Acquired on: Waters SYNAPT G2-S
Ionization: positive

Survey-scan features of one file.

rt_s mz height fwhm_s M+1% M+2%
417 382.1778 3.2e5 21 17 5
417 338.1884 1.9e5 24 16 4
417 188.0704 1.9e5 16 10 -
417 404.1595 1.4e5 24 19 6
417 146.0600 1.2e5 16 8 -
417 118.0654 4.1e4 21 7 -
417 144.0807 3.7e4 16 - -
417 185.0977 3.6e4 21 17 -
417 170.0597 1.6e4 12 - -
417 281.0079 1.5e4 12 - -
417 265.0338 1.2e4 12 - -
417 150.0773 9.5e3 12 - -
417 317.0914 8.5e3 24 - -
417 132.0809 7.9e3 12 - -
417 249.0605 7.3e3 12 - -
417 282.1188 7.1e3 12 - -
421 158.1177 7.8e5 17 7 -
421 337.2084 1.6e5 12 - -
421 180.0993 1.2e5 21 7 -
421 159.0915 1.5e4 17 - -
424 196.0731 2.9e5 16 7 6
424 451.0976 1.3e4 50 23 -
424 332.2050 8.5e3 16 - -
429 615.0866 2.7e5 17 29 12
429 697.1643 1.3e5 17 35 14
429 246.1805 1.3e5 17 12 -
429 807.1272 1.1e5 17 39 17
429 153.0406 5.8e4 14 6 -
429 228.9518 4.4e4 14 - -
429 659.1126 3.0e4 17 31 17
429 779.2413 2.9e4 21 45 19
429 136.0143 2.1e4 14 - -
429 677.1225 2.1e4 17 36 11
429 333.0656 1.9e4 29 16 12
429 741.1900 1.8e4 21 45 16
429 467.0712 1.7e4 26 22 11
429 647.1122 1.4e4 17 32 14
429 360.0762 1.3e4 12 - -
429 110.0351 1.1e4 17 - -
429 266.1603 1.1e4 17 15 19
429 729.1906 9.0e3 17 43 17
429 511.0972 8.5e3 26 27 13
429 549.1488 7.8e3 21 33 11
429 839.1537 7.3e3 17 43 -
429 567.1592 7.3e3 17 24 -
429 485.0813 7.3e3 17 28 -
433 276.1799 2.0e4 14 - -
438 244.0783 3.5e4 17 11 -
438 138.0544 1.2e4 17 - -
438 167.0815 9.2e3 22 - -
441 144.1020 7.1e4 17 8 -
441 182.0575 2.2e4 17 11 6
441 166.0838 7.9e3 17 - -
450 220.1175 1.0e4 20 - -
453 118.0864 4.7e5 15 5 -
453 156.0422 1.4e5 12 5 6
453 140.0684 9.4e4 12 6 -
453 257.1463 5.2e4 12 - -
453 112.0525 1.2e4 15 - -
458 104.1073 9.6e4 37 7 1
466 167.0484 6.4e4 13 - -
466 126.0222 1.9e4 17 - -
478 229.1540 1.6e4 17 - -
478 200.1211 1.2e4 17 - -
478 141.0484 1.0e4 17 - -
478 282.0661 7.8e3 17 - -
478 634.3127 7.3e3 17 - -
482 137.0711 8.6e4 12 - -
487 417.0972 1.2e4 13 - -
490 120.1021 6.6e4 17 - -
490 102.0917 3.2e4 17 - -
490 157.0970 8.5e3 17 - -
495 262.1641 2.0e5 17 11 -
495 138.0551 6.7e4 17 - -
495 774.0748 1.2e4 13 - -
499 185.9596 1.8e4 52 - -
504 204.1226 1.3e5 16 9 -
504 136.0758 4.4e4 16 - -
504 119.0493 3.6e4 16 - -
504 201.9331 3.0e4 43 3 17
504 123.0443 2.4e4 16 - -
504 147.0442 2.0e4 16 - -
504 165.0546 1.6e4 16 - -
504 348.9287 1.6e4 33 6 22
504 145.0497 1.5e4 21 - -
504 364.9027 1.4e4 34 6 32
504 495.9242 1.1e4 29 - -
504 332.9550 9.9e3 38 - -
504 758.3124 9.8e3 75 50 -
504 511.8979 8.1e3 29 10 37
504 658.8939 7.2e3 29 15 42
504 758.2168 7.0e3 53 - -
508 163.9690 1.1e4 33 - -
511 357.2481 5.0e4 30 19 2
511 241.1539 1.4e4 54 16 -
511 169.9857 8.0e3 55 - -
516 773.0724 2.0e5 21 15 26
516 126.0220 7.1e4 21 - -
516 413.9996 4.3e4 17 11 16
516 811.0273 3.2e4 21 14 35
